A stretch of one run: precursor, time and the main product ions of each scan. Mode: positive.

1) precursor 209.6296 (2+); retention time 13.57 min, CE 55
181.0648 100
117.9598 66
118.9676 26
153.0701 22
69.0706 19
55.0551 18
89.9643 18
72.9379 15
135.9703 15
81.0705 14
182.0685 13
95.0860 11
67.0550 10
90.9483 10
194.0974 8
57.0709 8
158.9863 7
131.9745 7
188.0004 7
97.0652 7
107.0861 7
93.0706 7
85.8874 6
146.9742 6
152.0620 6
83.0861 6
194.0727 6
71.1998 6
145.9895 6
65.6098 5
159.9689 5
172.0055 5
71.1770 5
275.7520 5
74.0919 5
113.8070 5

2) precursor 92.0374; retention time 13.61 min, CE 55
52.0191 100
65.0394 54

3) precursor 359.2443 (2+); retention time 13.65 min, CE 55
164.9847 100
57.0707 78
71.0863 58
146.9740 54
202.3851 54
166.9852 41
95.0862 38
67.0551 32
81.0707 30
208.9957 22
304.8621 19
109.1016 17
85.1018 17
304.8835 17
329.1785 17
116.9637 16
174.9902 16
55.0551 15
307.1355 15
72.9378 15
189.0056 13
116.9850 13
229.0018 12
188.0008 11
83.0863 11
173.0112 10
88.9691 10
58.0741 9
169.9905 9
347.1876 9
190.0011 9
131.0005 9
170.9952 9
90.9483 8
330.1799 8
148.9742 8

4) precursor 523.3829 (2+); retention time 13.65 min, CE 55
95.0861 100
81.0706 81
164.9847 78
146.9742 45
109.1016 42
85.1018 34
179.0856 31
83.0862 29
329.1773 26
304.8780 23
347.1876 23
309.1509 22
327.1624 19
123.1171 19
307.1356 17
97.1016 17
188.0008 15
178.0779 13
403.2151 13
163.9878 12
116.9638 11
169.9905 10
166.9852 9
328.1811 9
79.0550 9
304.8571 8
208.9957 8
330.1791 7
137.1329 7
72.9380 7
239.0224 7
90.9482 6
93.0705 6
168.3143 5
128.9640 5
311.1677 5

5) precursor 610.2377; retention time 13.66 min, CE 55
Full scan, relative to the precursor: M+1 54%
167.0858 100
195.0807 75
205.0761 9
165.0703 8
168.0891 7
179.0859 6
196.0841 5
177.0701 5
152.0622 5

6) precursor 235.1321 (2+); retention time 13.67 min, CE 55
57.0707 100
110.0717 70
122.0719 65
211.9469 63
58.8347 60
61.0933 59
272.4302 59
112.6341 58
77.6182 57
71.4396 57
72.1960 52
214.4581 52
179.1066 51
99.2631 50
224.2247 49
309.9585 49
50.2570 49
109.0765 49
220.9548 49
128.5828 47
71.4789 47
77.6418 47
53.5426 46
53.3661 46
50.2508 43

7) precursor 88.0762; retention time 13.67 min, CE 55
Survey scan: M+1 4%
88.0764 100
70.0659 4
51.9661 1
84.1112 1

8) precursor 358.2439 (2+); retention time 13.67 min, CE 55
164.9848 100
57.0708 51
146.9742 38
95.0861 31
71.0863 24
202.3407 24
81.0707 21
304.8751 20
116.9638 19
329.1778 17
307.1357 15
67.0551 13
188.0005 13
309.1512 13
347.1883 12
163.9878 11
85.1018 11
69.0707 10
90.9483 9
327.1618 9
166.9853 9
134.9745 9
55.0551 8
130.0654 8
72.9378 8
109.1017 7
202.3295 6
88.9691 6
83.0861 6
144.9586 5
165.9882 5
169.9897 5
328.1819 5
208.9963 5
162.9897 4
473.4435 4

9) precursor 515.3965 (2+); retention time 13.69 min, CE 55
149.0123 100
313.2054 89
112.0285 70
331.2159 70
131.0018 40
223.0492 36
167.0230 25
295.1956 22
172.0282 22
81.0705 18
95.0861 16
85.1017 15
179.0856 15
314.2085 15
336.2216 14
354.2321 12
90.0155 12
84.0156 11
332.2193 11
117.0548 9
387.2414 7
112.5300 7
109.1014 7
749.1275 6
272.1121 6
178.0786 6
148.9747 6
183.7844 6
155.0002 5
134.9584 5
566.5833 5
360.2678 5
375.2315 5
75.0104 5
337.5813 5
772.2180 5

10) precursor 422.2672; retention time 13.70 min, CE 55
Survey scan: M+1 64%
304.8728 100
95.0862 52
66.0383 34
67.0550 33
80.9758 32
77.8844 28
149.0241 26
123.8998 26
120.9916 25
66.0010 25
250.0715 25
96.0116 25
231.2608 24
66.0212 23
278.7415 22
164.9849 22

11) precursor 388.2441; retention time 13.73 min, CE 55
151.0756 100
139.0751 26
149.0239 24
335.8730 22
95.0861 21
193.0647 20
165.0696 19
294.9103 18
77.9909 17
216.0608 17
243.0093 17

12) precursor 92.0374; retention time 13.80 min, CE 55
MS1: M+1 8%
52.0191 100
65.0269 26
65.0394 24
71.1004 17

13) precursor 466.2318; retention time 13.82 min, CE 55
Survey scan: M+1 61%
179.0859 100
178.0779 80
180.0896 17
304.8649 11
165.0698 9
95.0861 8
173.0008 7
69.0706 6
201.0325 6
166.0724 5
154.9903 4
199.0164 4
304.7271 4

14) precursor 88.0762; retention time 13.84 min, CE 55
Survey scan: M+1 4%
88.0763 100
70.0659 3
70.9063 1
77.0805 1

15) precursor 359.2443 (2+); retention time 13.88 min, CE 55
164.9848 100
57.0707 77
71.0863 48
95.0861 37
166.9852 36
146.9742 34
81.0705 25
67.0550 24
329.1781 18
109.1017 17
188.0006 17
69.0706 16
88.0763 15
174.9902 15
189.0061 14
85.1019 13
116.9638 12
208.9954 11
309.1513 11
304.8743 11
327.1624 10
72.9380 9
131.0002 9
83.0862 9
134.9737 9
307.1362 9
150.9901 8
55.0550 8
116.9849 7
93.0705 7
68.4716 7
302.8683 7
211.9565 7
239.0213 7
541.8177 7
227.0224 7

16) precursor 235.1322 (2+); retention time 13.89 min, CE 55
304.8668 100
95.0861 27
57.0708 21
67.0551 19
80.9795 18
81.0704 18
71.3646 17
363.3105 17
193.9029 16
77.7584 16
166.9850 16
164.9848 16
418.6263 15
65.8957 15
363.5927 14
68.4053 14
462.0275 13
97.1489 13
61.0256 13
52.4696 13
103.0046 13
77.6074 13
340.2317 13
106.4688 13
74.6507 12
53.6713 12
67.3577 12
64.5298 11

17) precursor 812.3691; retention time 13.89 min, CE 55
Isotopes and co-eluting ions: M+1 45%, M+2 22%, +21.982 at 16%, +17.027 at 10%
179.0858 100
178.0779 49
155.1181 6
180.0891 5
72.0815 5
113.0714 4

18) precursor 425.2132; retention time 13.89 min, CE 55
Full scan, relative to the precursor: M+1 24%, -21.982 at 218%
146.9737 100
178.0782 98
81.0706 74
307.1356 74
229.0019 70
88.9691 65
60.9438 62
80.9565 59
101.9436 55

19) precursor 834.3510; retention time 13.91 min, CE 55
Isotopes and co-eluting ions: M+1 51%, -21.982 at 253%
179.0861 100
178.0776 71
207.9558 22
304.8723 15
390.2140 13
523.3486 13
391.7749 13
80.9124 13
249.7223 12
106.8573 11
185.0988 11

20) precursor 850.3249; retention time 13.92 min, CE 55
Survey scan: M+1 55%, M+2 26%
304.8660 100
304.8873 23
179.0856 19
65.9117 16
178.0780 15
670.0735 14
367.2427 13
318.7425 13

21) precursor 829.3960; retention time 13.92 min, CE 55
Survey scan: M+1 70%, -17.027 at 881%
179.0857 100
178.0779 43
180.0889 8
72.0815 6
304.8666 5
155.1178 4

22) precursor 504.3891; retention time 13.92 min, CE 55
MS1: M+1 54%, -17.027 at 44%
179.0855 100
91.0548 82
133.1013 62
81.0705 49
57.0343 45
61.0649 42
83.0862 41
58.8875 38
186.1551 35
485.4810 34
492.5916 34
123.0918 33
66.0219 31
61.0120 30
65.9724 30
95.0860 30
106.1433 27

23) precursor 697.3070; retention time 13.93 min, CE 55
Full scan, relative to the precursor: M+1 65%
165.0701 100
179.0858 36
178.0779 11
166.0737 6
72.0815 6
251.0469 5

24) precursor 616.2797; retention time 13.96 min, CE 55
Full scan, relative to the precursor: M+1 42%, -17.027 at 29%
179.0858 100
178.0779 51
180.0891 8
155.1181 5
113.0714 4

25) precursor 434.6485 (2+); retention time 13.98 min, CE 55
179.0859 100
178.0779 79
180.0893 20
209.9963 12
270.0537 7
65.9010 5
227.0484 4
65.8246 4
374.9485 4

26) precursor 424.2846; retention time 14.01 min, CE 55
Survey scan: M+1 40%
179.0858 100
178.0778 42
202.2172 10
57.0708 5
81.0705 5
97.0321 4
395.9532 4
52.0779 4
315.8640 4
119.0860 4

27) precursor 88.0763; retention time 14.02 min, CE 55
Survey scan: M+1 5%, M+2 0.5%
88.0763 100
70.0659 3

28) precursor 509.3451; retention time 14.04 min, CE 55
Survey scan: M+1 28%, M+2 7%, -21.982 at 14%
179.0861 100
178.0779 31
509.3456 27
254.2487 22
206.0432 21
282.2791 18
304.8761 18
180.0888 15
425.3249 11
95.0861 10
191.7902 9
57.0707 9
279.0370 9
80.9194 9
109.9637 8

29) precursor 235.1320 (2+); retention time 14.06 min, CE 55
202.6416 100
304.8622 56
202.6302 48
304.8835 46
81.0706 25
105.8671 23
71.3400 23
426.0396 22
77.5906 22
389.5909 21
65.9029 20
245.5719 19
65.8994 19
368.4529 19
247.6593 19
74.3308 19
392.3127 19
68.8012 19
116.1870 19
357.4766 19
106.4901 18
98.2892 18
68.0975 18
106.5418 18
70.5479 18
57.5414 17
65.9167 17
52.3381 16
77.4768 16
111.1249 16

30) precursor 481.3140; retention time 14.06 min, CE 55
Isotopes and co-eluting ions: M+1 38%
304.8813 100
179.0861 56
282.2793 53
178.0786 34
80.9901 31
65.9014 31
65.9113 30
239.1131 28
124.0059 28
57.9633 27

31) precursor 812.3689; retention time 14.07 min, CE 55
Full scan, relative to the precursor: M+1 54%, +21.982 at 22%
179.0856 100
178.0778 42
155.1180 6
180.0889 6
72.0815 5
113.0713 4

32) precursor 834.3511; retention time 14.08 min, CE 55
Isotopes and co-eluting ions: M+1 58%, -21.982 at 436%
179.0859 100
178.0779 66
180.0891 10
304.8830 8
390.2157 8
304.8633 8
194.1267 7
662.8654 5
81.1145 4
435.0775 4
219.0786 4

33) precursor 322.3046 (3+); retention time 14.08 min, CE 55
81.0705 100
364.3309 65
67.0552 63
392.3622 62
308.2686 61
336.3005 55
68.6216 54
804.8564 53
149.7950 53
455.8625 48
112.6286 47
223.2892 46
185.5812 46
134.4475 45
118.0209 44
119.7108 43
77.7518 41
149.5300 40

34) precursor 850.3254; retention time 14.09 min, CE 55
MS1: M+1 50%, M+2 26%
179.0851 100
80.9285 80
65.9770 72
124.8525 70
250.2439 65
76.8997 63

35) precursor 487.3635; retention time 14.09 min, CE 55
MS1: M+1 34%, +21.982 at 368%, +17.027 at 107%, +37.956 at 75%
57.0344 100
131.0705 74
179.0856 73
81.0707 61
387.8425 57
79.0552 56
67.0550 53
213.1496 53
230.1493 53
65.9876 52
95.0862 50
69.0708 48
288.2722 47
66.0117 47
135.0273 46
57.9014 44
83.0497 44
143.9989 40

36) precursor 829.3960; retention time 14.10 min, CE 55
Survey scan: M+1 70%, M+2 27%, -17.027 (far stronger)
179.0858 100
178.0779 45
155.1179 7
180.0890 6
72.0815 4
113.0714 4

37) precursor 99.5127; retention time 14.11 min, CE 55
58.0296 100
69.0343 55
82.0658 24
56.0504 9
58.0659 6
57.9356 6
57.0455 5
70.0659 5
77.1099 4
84.0863 4

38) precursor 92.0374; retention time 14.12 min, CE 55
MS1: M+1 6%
52.0191 100
89.0025 31
65.0394 26
59.9310 23
74.9236 11
65.9789 11
52.9324 10
51.0205 10

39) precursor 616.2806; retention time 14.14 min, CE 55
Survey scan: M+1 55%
179.0857 100
178.0778 55
180.0889 7
155.1180 5

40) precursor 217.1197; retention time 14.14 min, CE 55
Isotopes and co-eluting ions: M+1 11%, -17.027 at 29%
138.9947 100
134.0719 59
119.0860 58
95.0861 54
148.0870 49
107.0606 48
107.0862 45
133.1012 44
175.0977 43
214.9846 43
108.0561 41
92.8860 41
68.8930 40
93.0263 39
139.0062 34

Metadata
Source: Bacteroides thetaiotaomicron
MS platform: Thermo Q-Exactive HF
Sample: material: microbial cells; treatment: 13C-labelled inulin tracer; strain: ATCC 29148; time: 24 h; method: Fmoc-derivatization-LC-HRMS
Dataset: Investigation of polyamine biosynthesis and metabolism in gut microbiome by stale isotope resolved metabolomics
